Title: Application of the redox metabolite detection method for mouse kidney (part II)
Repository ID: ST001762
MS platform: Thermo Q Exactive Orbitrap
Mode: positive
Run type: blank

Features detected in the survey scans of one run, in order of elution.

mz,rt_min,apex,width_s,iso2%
332.005,6.58,1.6e5,62,-
614.447,6.58,1.6e5,28,-
177.148,6.58,1.6e5,80,-
204.088,6.58,1.4e5,40,-
280.105,6.58,1.4e5,12,-
314.147,6.58,1.1e5,18,-
546.464,6.58,1.1e5,13,-
344.035,6.58,8.3e4,13,-
212.117,6.60,2.3e5,10,-
684.613,6.60,1.3e5,9,-
229.086,6.60,1.2e5,16,-
212.034,6.60,1.0e5,19,-
166.975,6.60,8.8e4,7,-
194.075,6.63,4.1e5,65,-
488.358,6.63,3.0e5,84,-
570.421,6.63,2.2e5,31,-
360.213,6.63,1.6e5,46,-
149.060,6.63,1.5e5,62,-
512.416,6.63,1.3e5,53,-
404.236,6.63,1.3e5,25,-
294.206,6.63,1.1e5,18,-
489.399,6.65,5.6e5,103,-
194.094,6.65,3.0e5,16,-
592.434,6.65,2.2e5,34,-
518.432,6.65,2.1e5,34,-
448.350,6.65,1.9e5,122,-
524.863,6.65,1.7e5,31,-
107.070,6.65,1.4e5,15,-
207.019,6.65,1.3e5,13,-
568.889,6.65,1.1e5,29,-
550.218,6.65,1.1e5,10,-
104.067,6.67,2.6e5,19,-
277.200,6.67,2.5e5,97,-
548.408,6.67,2.3e5,40,-
156.138,6.67,1.4e5,15,-
759.221,6.67,1.4e5,31,-
178.123,6.67,1.3e5,87,-
185.154,6.67,1.1e5,24,-
171.105,6.70,4.8e5,96,-
190.099,6.70,3.2e5,41,-
